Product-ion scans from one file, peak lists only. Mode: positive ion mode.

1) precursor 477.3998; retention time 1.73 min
[458.322 1000]
[459.286 728]
[387.215 354]
[365.152 352]
[460.261 231]
[468.467 145]
[432.286 136]
[433.298 133]
[278.133 112]
[305.161 110]
[361.415 109]
[441.281 106]
[314.171 104]
[386.048 96]
[329.225 95]
[315.132 88]
[440.386 80]
[359.268 77]
[405.340 76]
[454.376 69]
[364.203 69]
[347.294 69]

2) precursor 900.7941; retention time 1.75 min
[882.457 1000]
[883.452 945]
[856.486 757]
[645.385 697]
[855.520 669]
[881.482 519]
[772.573 422]
[754.382 317]
[631.521 248]
[626.511 244]
[737.286 235]
[884.468 235]
[771.600 214]
[726.620 214]
[838.628 204]
[839.484 180]
[657.351 132]
[643.516 131]
[710.351 127]
[857.366 126]
[870.538 125]
[671.334 121]

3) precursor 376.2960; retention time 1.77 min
[359.268 1000]
[360.215 958]
[361.221 393]
[333.397 258]
[262.286 258]
[341.313 239]
[216.122 220]
[299.115 215]
[263.148 189]
[345.026 179]
[265.231 157]
[332.183 156]
[315.079 146]
[230.142 144]
[288.297 138]
[355.249 137]
[249.214 121]
[231.131 121]
[245.227 117]
[217.224 114]
[287.210 110]
[264.304 107]

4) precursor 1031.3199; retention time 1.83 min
[970.243 1000]
[971.243 517]
[868.301 374]
[1012.478 273]
[869.307 214]
[910.325 127]
[706.257 123]
[1013.572 112]
[867.274 106]
[707.396 86]
[705.329 77]
[851.555 77]
[972.224 64]
[827.421 63]
[850.437 62]
[671.377 59]
[828.436 51]
[994.587 40]
[911.445 35]
[688.319 34]
[849.657 34]
[959.556 32]

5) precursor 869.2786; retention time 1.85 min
[808.307 1000]
[850.466 482]
[706.283 410]
[851.306 278]
[825.249 252]
[809.274 237]
[527.284 213]
[824.151 208]
[849.586 201]
[748.351 156]
[688.285 155]
[807.531 140]
[705.233 137]
[852.258 128]
[739.490 107]
[526.134 104]
[749.386 104]
[544.471 100]
[741.634 99]
[755.379 91]
[707.319 84]
[751.294 83]

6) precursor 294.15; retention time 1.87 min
[276.189 1000]
[206.254 319]
[275.156 158]
[203.093 148]
[129.174 87]
[277.235 86]
[247.312 64]
[196.220 63]
[122.153 40]
[249.282 30]
[204.142 28]
[234.142 26]
[258.072 18]
[237.072 18]
[233.247 17]
[138.147 17]
[236.214 15]
[205.146 15]
[221.058 15]
[219.097 15]
[118.097 15]
[175.101 15]

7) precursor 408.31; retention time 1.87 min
[390.279 1000]
[389.329 741]
[250.213 364]
[391.250 312]
[266.291 299]
[362.345 294]
[221.191 252]
[372.192 249]
[399.488 247]
[324.266 228]
[371.241 182]
[363.214 141]
[249.155 137]
[354.308 122]
[213.170 122]
[294.258 119]
[323.091 119]
[261.133 117]
[364.185 117]
[310.240 115]
[318.228 115]
[361.223 107]

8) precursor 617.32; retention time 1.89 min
[557.292 1000]
[558.296 412]
[599.309 393]
[598.252 360]
[605.561 254]
[573.378 214]
[600.284 172]
[572.447 169]
[546.480 160]
[601.709 148]
[607.209 120]
[578.854 109]
[606.219 107]
[559.323 106]
[567.117 97]
[540.784 94]
[580.121 90]
[581.284 89]
[539.655 87]
[543.233 80]
[488.226 73]
[503.527 72]

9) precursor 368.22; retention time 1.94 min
[349.226 1000]
[350.192 772]
[307.200 258]
[351.251 181]
[359.056 150]
[205.186 150]
[358.322 126]
[305.220 107]
[324.267 107]
[278.185 106]
[277.160 100]
[360.019 100]
[203.163 98]
[237.164 90]
[323.202 89]
[204.094 85]
[308.163 77]
[181.039 76]
[206.223 72]
[332.207 71]
[333.328 69]
[210.193 69]

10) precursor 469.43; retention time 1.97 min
[451.231 1000]
[450.223 669]
[452.225 547]
[425.357 200]
[424.361 182]
[379.226 171]
[453.279 122]
[354.243 121]
[308.358 119]
[434.354 118]
[355.268 115]
[337.218 113]
[338.169 106]
[378.287 104]
[351.313 97]
[229.281 96]
[396.167 93]
[322.256 90]
[339.339 88]
[348.352 87]
[397.325 86]
[256.289 85]

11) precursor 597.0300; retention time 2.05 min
[579.281 1000]
[578.231 807]
[434.355 417]
[587.193 359]
[515.359 280]
[528.341 248]
[588.142 243]
[552.315 233]
[425.306 210]
[426.216 205]
[580.309 193]
[506.222 187]
[516.358 164]
[550.495 149]
[553.339 146]
[507.239 143]
[353.319 137]
[561.400 129]
[435.321 124]
[481.313 120]
[573.996 116]
[416.065 113]

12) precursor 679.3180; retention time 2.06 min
[400.235 1000]
[547.341 704]
[662.369 628]
[661.390 355]
[660.393 325]
[507.370 319]
[527.243 240]
[529.338 223]
[336.058 132]
[548.320 123]
[663.359 118]
[669.698 113]
[516.350 100]
[635.300 97]
[588.478 94]
[519.321 92]
[426.335 89]
[634.301 88]
[597.065 88]
[668.782 82]
[401.437 68]
[563.484 68]

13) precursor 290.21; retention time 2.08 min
[272.182 1000]
[271.266 806]
[175.208 315]
[199.100 246]
[246.196 240]
[229.242 215]
[254.228 212]
[273.079 205]
[245.127 178]
[244.196 176]
[243.024 166]
[176.225 158]
[158.160 123]
[201.185 122]
[200.191 121]
[129.155 109]
[230.185 109]
[253.099 106]
[267.008 80]
[228.225 77]
[215.149 74]
[216.216 71]

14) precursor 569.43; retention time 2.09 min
[550.323 1000]
[551.277 596]
[559.256 220]
[532.326 199]
[509.237 196]
[524.333 191]
[552.314 183]
[226.185 153]
[453.299 153]
[525.357 152]
[508.441 113]
[454.379 110]
[440.298 110]
[406.231 109]
[407.161 108]
[455.378 99]
[533.371 91]
[539.367 86]
[504.476 84]
[559.936 84]
[456.329 82]
[388.093 70]

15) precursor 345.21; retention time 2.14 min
[327.196 1000]
[326.211 860]
[328.197 366]
[264.272 352]
[336.104 319]
[228.204 225]
[213.130 221]
[233.146 216]
[214.092 204]
[270.122 185]
[255.237 173]
[215.123 153]
[232.231 131]
[271.101 125]
[245.139 115]
[246.168 104]
[300.103 99]
[284.160 96]
[335.183 96]
[231.224 96]
[129.132 94]
[310.260 92]

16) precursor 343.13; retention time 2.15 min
[325.155 1000]
[213.098 468]
[269.147 353]
[326.190 266]
[241.092 139]
[163.158 125]
[324.167 116]
[173.226 81]
[270.144 70]
[334.244 68]
[298.190 50]
[228.195 49]
[229.239 44]
[283.232 41]
[297.212 41]
[254.219 40]
[284.258 39]
[334.990 39]
[245.264 36]
[267.144 36]
[214.229 34]
[253.137 33]

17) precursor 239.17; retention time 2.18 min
[221.097 1000]
[220.166 969]
[229.812 499]
[193.125 475]
[222.179 418]
[192.151 267]
[229.108 267]
[194.151 192]
[223.244 148]
[209.248 143]
[126.121 125]
[167.200 107]
[177.137 103]
[203.098 100]
[147.108 98]
[166.118 97]
[197.148 95]
[136.179 94]
[211.266 87]
[168.135 74]
[196.201 59]
[231.010 57]

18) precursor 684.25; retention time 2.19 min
[527.203 1000]
[666.348 949]
[665.266 854]
[641.445 483]
[543.211 405]
[627.336 405]
[667.390 361]
[639.360 286]
[640.642 238]
[528.279 190]
[445.097 182]
[521.295 174]
[647.479 153]
[222.986 145]
[668.443 141]
[570.347 131]
[555.194 120]
[675.632 118]
[552.420 115]
[594.194 112]
[568.122 112]
[674.789 111]

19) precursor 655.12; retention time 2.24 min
[637.239 1000]
[636.234 791]
[527.341 705]
[543.380 391]
[645.128 298]
[638.281 274]
[510.232 268]
[601.492 219]
[611.439 186]
[526.519 184]
[610.423 156]
[476.299 150]
[509.463 150]
[445.179 143]
[542.614 143]
[539.412 134]
[312.011 130]
[596.366 125]
[493.340 123]
[540.423 121]
[564.405 115]
[565.251 105]

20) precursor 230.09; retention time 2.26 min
[212.140 1000]
[70.069 721]
[211.130 678]
[213.216 574]
[184.158 538]
[114.085 437]
[166.190 303]
[220.753 203]
[159.190 177]
[186.172 151]
[139.134 136]
[184.938 97]
[194.104 91]
[188.175 74]
[201.249 61]
[170.117 53]
[200.079 48]
[167.114 39]
[208.754 38]
[189.203 36]
[214.168 34]
[152.169 31]

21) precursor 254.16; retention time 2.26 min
[195.148 1000]
[194.247 756]
[237.203 418]
[236.244 196]
[235.223 106]
[196.232 77]
[220.270 49]
[166.204 38]
[165.174 35]
[238.277 32]
[212.198 31]
[208.231 29]
[207.251 27]
[244.137 26]
[167.214 26]
[244.772 17]
[211.160 17]
[225.237 17]
[158.206 16]
[163.034 14]
[180.217 13]
[136.164 13]

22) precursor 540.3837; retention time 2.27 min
[522.295 1000]
[521.301 875]
[530.988 449]
[523.239 444]
[530.134 276]
[495.334 229]
[496.396 216]
[426.314 201]
[481.245 150]
[532.010 149]
[503.188 146]
[450.324 144]
[411.282 144]
[406.242 143]
[424.174 134]
[427.277 125]
[449.378 124]
[378.286 124]
[409.323 122]
[425.147 116]
[377.332 115]
[477.055 115]

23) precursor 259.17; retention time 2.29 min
[241.176 1000]
[240.154 899]
[242.129 714]
[129.087 663]
[213.178 542]
[222.156 490]
[214.225 435]
[127.125 217]
[223.129 204]
[243.178 163]
[140.125 156]
[144.123 156]
[215.268 134]
[90.074 102]
[224.155 89]
[185.113 87]
[198.230 86]
[212.143 81]
[141.144 80]
[130.174 71]
[175.226 66]
[200.165 66]

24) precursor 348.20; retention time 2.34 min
[330.265 1000]
[329.223 372]
[185.123 120]
[331.168 81]
[288.353 65]
[227.194 52]
[338.209 52]
[259.213 50]
[338.951 48]
[257.030 45]
[129.134 44]
[230.202 35]
[229.241 32]
[312.294 29]
[232.141 29]
[311.293 27]
[228.196 25]
[216.185 23]
[303.322 23]
[136.103 22]
[201.173 21]
[301.162 20]

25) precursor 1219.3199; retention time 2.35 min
[1200.679 1000]
[1201.740 744]
[1182.989 666]
[1199.678 488]
[893.742 467]
[851.362 314]
[1058.408 312]
[1057.427 291]
[1137.033 291]
[1127.644 281]
[1030.216 274]
[552.394 267]
[875.551 254]
[673.087 247]
[1145.468 232]
[1146.240 221]
[1114.172 204]
[1159.667 191]
[1068.791 189]
[1160.439 188]
[1055.274 176]
[1076.230 173]

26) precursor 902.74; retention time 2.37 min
[884.472 1000]
[883.422 926]
[857.523 576]
[885.567 339]
[755.675 315]
[858.426 271]
[856.558 267]
[689.187 247]
[645.517 231]
[773.571 194]
[659.362 180]
[865.439 174]
[830.551 159]
[859.463 151]
[839.429 139]
[727.592 128]
[855.748 126]
[871.341 122]
[646.491 122]
[772.771 121]
[840.488 112]
[775.464 110]

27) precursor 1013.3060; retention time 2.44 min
[954.364 1000]
[852.340 857]
[953.359 851]
[851.302 750]
[689.309 655]
[671.283 477]
[834.331 453]
[833.333 443]
[690.309 415]
[509.315 363]
[955.353 343]
[672.295 272]
[527.227 265]
[853.314 221]
[510.294 190]
[995.504 177]
[528.200 130]
[835.334 119]
[691.329 113]
[996.417 112]
[893.309 104]
[347.242 95]

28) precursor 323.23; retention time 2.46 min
[305.214 1000]
[304.210 805]
[306.182 397]
[160.106 361]
[232.161 250]
[314.346 197]
[264.292 194]
[233.040 190]
[263.133 173]
[277.209 164]
[262.163 154]
[190.243 142]
[287.138 141]
[276.215 139]
[143.041 133]
[234.180 131]
[307.196 130]
[278.290 128]
[279.274 100]
[195.190 97]
[286.120 92]
[258.246 91]

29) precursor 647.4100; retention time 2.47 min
[629.375 1000]
[628.250 917]
[527.163 501]
[630.334 443]
[637.047 328]
[638.036 219]
[611.284 199]
[603.292 197]
[602.311 194]
[531.369 170]
[528.246 168]
[305.177 161]
[484.307 142]
[566.270 140]
[529.246 132]
[304.095 131]
[587.292 127]
[505.515 122]
[485.469 121]
[533.351 121]
[610.338 120]
[557.123 114]

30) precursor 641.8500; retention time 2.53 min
[623.280 1000]
[622.291 690]
[624.384 569]
[467.271 385]
[596.530 259]
[631.550 226]
[527.325 185]
[529.290 173]
[578.414 162]
[597.391 152]
[526.291 140]
[633.005 127]
[598.441 119]
[491.309 112]
[551.197 111]
[605.479 111]
[625.451 107]
[525.286 103]
[632.382 100]
[511.248 98]
[528.258 95]
[552.235 94]

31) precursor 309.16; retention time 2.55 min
[291.165 1000]
[290.189 245]
[273.278 236]
[225.127 198]
[264.213 97]
[272.127 89]
[300.324 62]
[195.246 58]
[292.165 57]
[196.172 55]
[219.203 52]
[147.136 41]
[263.246 40]
[262.175 37]
[181.176 31]
[140.154 30]
[188.223 29]
[250.264 27]
[265.198 27]
[218.029 25]
[221.242 24]
[249.104 23]

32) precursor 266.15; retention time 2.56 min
[248.135 1000]
[247.208 358]
[144.182 315]
[166.136 265]
[257.309 217]
[175.034 209]
[249.096 144]
[221.096 139]
[230.142 126]
[219.233 122]
[152.103 110]
[206.172 100]
[220.150 96]
[236.068 81]
[120.076 79]
[208.160 74]
[207.188 70]
[242.850 68]
[205.015 55]
[235.086 49]
[223.238 47]
[136.091 46]

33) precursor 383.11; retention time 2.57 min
[365.257 1000]
[364.202 800]
[203.038 591]
[373.989 280]
[366.323 263]
[293.137 195]
[338.324 167]
[337.314 157]
[140.166 150]
[237.252 140]
[251.246 134]
[339.163 133]
[269.262 131]
[346.381 125]
[323.126 123]
[322.235 116]
[268.144 114]
[270.260 111]
[372.712 106]
[254.215 105]
[374.766 100]
[373.368 97]

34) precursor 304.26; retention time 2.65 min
[285.151 1000]
[287.195 491]
[286.173 473]
[245.177 370]
[175.128 207]
[213.247 123]
[288.151 118]
[244.158 98]
[246.224 93]
[259.233 83]
[268.149 77]
[262.256 73]
[257.202 66]
[260.199 65]
[258.203 59]
[240.239 57]
[243.167 50]
[158.111 49]
[205.235 47]
[185.109 46]
[256.221 42]
[215.241 37]

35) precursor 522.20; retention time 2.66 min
[504.257 1000]
[503.220 972]
[179.133 426]
[512.161 329]
[505.291 288]
[513.591 228]
[477.335 206]
[486.373 186]
[485.450 172]
[406.276 158]
[408.191 155]
[360.223 145]
[359.211 143]
[393.209 143]
[392.149 140]
[512.762 140]
[468.334 140]
[478.320 130]
[407.231 130]
[461.196 127]
[409.379 112]
[403.170 110]

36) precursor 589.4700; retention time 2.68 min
[570.414 1000]
[571.345 984]
[426.331 634]
[507.451 630]
[572.323 474]
[498.572 466]
[579.580 426]
[417.352 321]
[345.368 255]
[427.276 231]
[457.212 194]
[528.319 180]
[336.185 169]
[499.402 157]
[544.315 157]
[508.466 157]
[552.422 152]
[580.645 151]
[545.324 150]
[246.052 149]
[460.293 145]
[458.213 137]

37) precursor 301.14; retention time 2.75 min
[283.193 1000]
[282.279 292]
[284.301 217]
[292.270 87]
[227.087 78]
[186.214 77]
[132.139 75]
[244.982 66]
[211.189 65]
[171.164 60]
[272.142 54]
[273.115 51]
[241.197 51]
[210.131 45]
[240.138 43]
[228.159 42]
[226.146 40]
[266.126 40]
[185.178 36]
[238.136 36]
[265.202 36]
[293.018 35]

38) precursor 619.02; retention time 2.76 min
[600.209 1000]
[601.293 495]
[609.676 139]
[602.256 118]
[582.305 116]
[575.231 108]
[608.824 101]
[574.312 97]
[438.325 94]
[583.285 88]
[610.503 88]
[456.355 82]
[573.481 80]
[559.283 74]
[560.168 74]
[504.284 71]
[529.262 60]
[457.325 59]
[276.229 58]
[455.459 55]
[486.440 52]
[557.438 52]

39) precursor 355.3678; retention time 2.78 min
[336.206 1000]
[337.148 474]
[338.189 423]
[264.306 418]
[192.034 290]
[292.158 216]
[345.972 214]
[283.181 192]
[310.155 180]
[265.239 170]
[345.232 152]
[267.199 151]
[309.134 136]
[311.243 132]
[347.036 130]
[273.280 109]
[308.216 105]
[324.276 98]
[239.249 97]
[320.239 90]
[225.176 89]
[255.320 88]

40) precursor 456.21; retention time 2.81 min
[438.238 1000]
[437.222 300]
[439.218 240]
[446.160 201]
[347.142 163]
[447.102 111]
[381.045 92]
[276.159 91]
[342.161 74]
[447.941 68]
[365.188 67]
[229.265 65]
[420.310 64]
[324.235 62]
[343.234 56]
[335.185 56]
[440.197 55]
[411.221 54]
[366.176 50]
[325.223 49]
[412.302 49]
[275.067 48]

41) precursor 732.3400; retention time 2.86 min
[713.452 1000]
[569.197 992]
[671.283 638]
[715.229 601]
[407.097 473]
[509.223 470]
[687.293 454]
[688.353 333]
[695.440 266]
[570.382 240]
[722.299 229]
[672.409 213]
[714.297 202]
[512.329 183]
[673.493 169]
[678.477 157]
[604.441 152]
[572.883 150]
[571.533 148]
[701.239 141]
[513.279 140]
[643.088 139]

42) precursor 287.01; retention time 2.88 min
[269.174 1000]
[268.191 816]
[227.095 491]
[185.149 230]
[270.196 208]
[241.179 207]
[226.223 205]
[116.158 197]
[252.164 162]
[240.216 161]
[251.140 157]
[129.144 149]
[154.167 142]
[228.108 135]
[244.240 126]
[278.320 80]
[224.183 78]
[196.189 76]
[242.239 71]
[258.100 60]
[140.125 59]
[197.213 57]

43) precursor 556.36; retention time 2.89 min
[538.220 1000]
[537.239 974]
[539.241 607]
[546.128 424]
[547.505 307]
[519.298 215]
[511.130 207]
[546.878 191]
[498.307 159]
[442.255 158]
[443.158 150]
[441.251 135]
[393.222 133]
[520.251 130]
[440.202 126]
[428.213 115]
[493.422 113]
[424.306 112]
[496.131 110]
[426.310 110]
[512.291 109]
[427.209 108]

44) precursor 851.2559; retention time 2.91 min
[690.284 1000]
[792.303 998]
[672.301 669]
[528.215 511]
[510.317 465]
[527.239 403]
[689.390 402]
[793.305 356]
[509.237 335]
[691.298 261]
[834.403 219]
[673.279 203]
[671.283 197]
[347.271 170]
[791.554 156]
[511.351 117]
[348.337 113]
[732.374 104]
[835.380 98]
[529.311 90]
[365.122 71]
[794.450 66]

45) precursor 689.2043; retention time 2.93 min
[527.214 1000]
[509.209 768]
[528.248 671]
[629.307 528]
[510.251 524]
[630.313 454]
[347.205 411]
[365.223 347]
[672.384 232]
[529.249 176]
[671.344 174]
[348.196 159]
[511.253 157]
[631.320 134]
[673.348 119]
[366.251 115]
[467.293 71]
[570.245 54]
[468.345 49]
[569.249 39]
[349.189 33]
[681.152 33]

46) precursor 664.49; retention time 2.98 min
[646.429 1000]
[645.392 977]
[527.245 668]
[542.048 646]
[647.373 585]
[524.114 580]
[654.253 427]
[619.358 376]
[522.555 352]
[508.479 289]
[655.227 284]
[523.495 241]
[620.230 224]
[543.208 217]
[621.197 212]
[603.278 203]
[321.236 183]
[528.340 183]
[548.357 181]
[627.278 176]
[628.355 172]
[509.327 170]

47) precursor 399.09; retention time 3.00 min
[265.118 1000]
[381.217 969]
[250.139 863]
[380.246 812]
[298.117 465]
[229.235 457]
[382.221 325]
[286.210 271]
[353.218 196]
[339.297 188]
[309.229 183]
[354.220 169]
[355.239 167]
[247.183 160]
[268.195 151]
[308.258 151]
[236.155 141]
[284.258 131]
[285.269 125]
[363.178 120]
[251.265 116]
[362.131 106]

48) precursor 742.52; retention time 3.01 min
[724.305 1000]
[723.331 825]
[725.366 618]
[697.426 333]
[711.189 288]
[579.370 209]
[626.796 208]
[604.530 204]
[497.295 202]
[580.567 198]
[699.249 171]
[653.243 165]
[612.338 152]
[726.439 146]
[483.949 140]
[521.369 139]
[531.304 137]
[732.447 131]
[478.499 128]
[668.707 128]
[563.443 122]
[525.406 121]

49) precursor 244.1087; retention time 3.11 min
[226.201 1000]
[227.147 376]
[112.019 209]
[203.094 155]
[129.084 100]
[209.180 79]
[214.064 68]
[215.226 59]
[199.195 45]
[153.192 43]
[228.045 35]
[180.100 34]
[213.268 34]
[128.096 29]
[210.232 28]
[174.841 27]
[177.149 24]
[169.132 23]
[148.122 23]
[176.187 21]
[116.049 21]
[220.857 20]

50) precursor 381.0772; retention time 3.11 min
[363.174 1000]
[362.198 554]
[364.222 242]
[371.401 205]
[370.662 196]
[344.296 150]
[372.360 138]
[249.167 128]
[290.286 118]
[334.988 115]
[345.153 112]
[319.937 108]
[265.028 107]
[210.218 102]
[293.203 102]
[291.250 85]
[359.931 81]
[213.235 78]
[281.312 69]
[250.297 66]
[175.138 66]
[237.209 62]

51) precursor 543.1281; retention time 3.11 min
[525.266 1000]
[524.254 821]
[533.087 388]
[526.320 309]
[381.293 278]
[428.329 178]
[452.963 177]
[507.237 142]
[498.284 134]
[499.463 132]
[362.111 125]
[430.372 117]
[410.293 117]
[453.981 113]
[512.306 110]
[414.104 102]
[411.181 98]
[437.342 96]
[363.105 96]
[443.442 88]
[500.354 86]
[534.500 83]

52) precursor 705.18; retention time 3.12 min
[686.455 1000]
[687.418 936]
[685.591 546]
[621.430 427]
[688.470 385]
[543.387 337]
[645.322 265]
[660.317 235]
[622.647 220]
[363.137 216]
[661.303 202]
[695.201 182]
[696.201 181]
[525.270 163]
[585.181 147]
[678.970 144]
[366.404 141]
[549.657 138]
[362.032 128]
[669.524 125]
[659.474 123]
[542.505 114]

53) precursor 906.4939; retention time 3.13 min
[609.316 1000]
[889.498 391]
[888.540 390]
[481.421 172]
[632.387 151]
[592.327 137]
[870.438 109]
[464.327 105]
[887.489 89]
[412.232 80]
[860.732 67]
[861.639 64]
[760.354 63]
[610.402 62]
[335.245 62]
[871.421 53]
[552.443 52]
[463.349 51]
[591.285 44]
[778.627 36]
[862.600 36]
[886.573 36]

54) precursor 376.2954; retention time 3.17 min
[358.178 1000]
[357.222 828]
[359.265 377]
[366.818 344]
[368.077 295]
[331.153 263]
[286.313 253]
[228.280 209]
[229.224 183]
[366.036 153]
[332.157 148]
[315.193 142]
[340.361 138]
[213.271 119]
[345.288 118]
[227.260 116]
[360.218 114]
[214.138 106]
[247.300 101]
[205.194 98]
[217.245 97]
[216.150 96]

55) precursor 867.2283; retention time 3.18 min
[807.242 1000]
[705.141 526]
[847.518 396]
[848.475 243]
[849.214 240]
[808.319 135]
[687.349 121]
[821.660 100]
[850.167 98]
[747.239 95]
[543.298 70]
[823.461 68]
[568.727 67]
[738.798 66]
[525.257 63]
[775.918 54]
[835.432 54]
[737.089 53]
[857.223 46]
[805.698 42]
[858.046 41]
[838.825 39]

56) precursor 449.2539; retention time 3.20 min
[402.965 1000]
[430.285 792]
[431.286 651]
[223.012 538]
[381.089 490]
[332.285 436]
[432.288 414]
[439.486 313]
[330.263 273]
[440.487 268]
[244.208 217]
[414.358 190]
[342.310 185]
[228.259 148]
[405.274 136]
[318.188 135]
[412.278 128]
[404.334 125]
[413.234 123]
[359.141 120]
[287.308 120]
[365.059 112]

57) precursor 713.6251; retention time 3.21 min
[694.288 1000]
[695.315 969]
[527.210 565]
[696.345 559]
[622.169 471]
[670.335 440]
[623.009 413]
[669.243 394]
[655.430 294]
[703.056 280]
[704.173 251]
[543.109 237]
[599.245 211]
[668.336 200]
[677.410 189]
[585.168 156]
[697.363 151]
[370.188 145]
[690.194 132]
[567.358 131]
[656.456 129]
[652.388 122]

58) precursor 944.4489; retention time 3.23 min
[927.460 1000]
[900.475 787]
[926.481 735]
[899.506 697]
[816.499 549]
[798.444 311]
[770.454 302]
[925.481 267]
[898.520 195]
[901.616 188]
[670.409 186]
[924.464 183]
[914.533 168]
[882.535 156]
[928.479 150]
[817.578 129]
[883.494 122]
[897.506 122]
[908.473 115]
[814.552 112]
[754.538 103]
[815.715 99]

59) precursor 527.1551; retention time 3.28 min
[365.174 1000]
[347.156 827]
[467.221 533]
[509.260 279]
[366.298 110]
[468.144 93]
[348.276 92]
[510.252 69]
[305.185 57]
[508.507 54]
[185.188 43]
[203.161 36]
[407.272 29]
[437.219 24]
[517.123 17]
[518.729 13]
[518.037 13]
[479.248 12]
[408.278 12]

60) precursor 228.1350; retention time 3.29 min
[211.188 1000]
[210.140 643]
[169.163 246]
[209.114 163]
[183.217 122]
[175.190 117]
[156.150 53]
[166.207 40]
[212.260 37]
[219.075 36]
[191.027 31]
[141.059 27]
[199.193 26]
[220.058 25]
[187.062 21]
[205.244 18]
[170.146 18]
[204.170 16]
[105.106 15]
[109.058 14]
[147.143 14]
[133.132 13]

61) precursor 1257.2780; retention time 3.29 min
[851.225 1000]
[689.383 430]
[852.304 401]
[920.717 366]
[1182.328 350]
[1237.093 350]
[589.382 326]
[1094.198 293]
[1229.888 292]
[1237.713 292]
[1239.381 282]
[1245.060 281]
[829.285 249]
[1240.709 236]
[925.763 234]
[534.196 233]
[1241.558 227]
[753.236 223]
[1085.149 220]
[753.853 219]
[932.616 215]
[1198.893 212]

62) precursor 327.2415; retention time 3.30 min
[122.103 1000]
[105.044 364]
[308.253 78]
[309.245 73]
[310.279 49]
[217.061 33]
[103.043 33]
[281.201 27]
[237.234 20]
[211.145 18]
[140.170 18]
[229.280 17]
[280.184 15]
[291.110 14]
[282.144 14]
[213.205 14]
[195.135 14]
[283.205 11]
[134.141 10]
[267.332 10]

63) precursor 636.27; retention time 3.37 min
[618.344 1000]
[617.348 915]
[626.135 361]
[619.409 241]
[506.037 241]
[591.269 219]
[325.094 182]
[600.281 179]
[599.263 169]
[592.376 156]
[627.028 151]
[507.230 150]
[545.310 147]
[495.427 145]
[509.324 123]
[575.381 111]
[494.522 109]
[601.235 106]
[473.250 106]
[593.344 100]
[627.811 95]
[605.424 89]

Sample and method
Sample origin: Bacillus
Acquired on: LTQ FT
Preparation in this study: Bacterial colonies on agar sampled directly by nanospray desorption electrospray ionisation (nanoDESI) MS/MS on an LTQ FT instrument.
Method: nanoDESI LTQ FT
Material: bacterial colony
Title: MS/MS networking guided analysis of molecule and gene cluster families - Figure 1
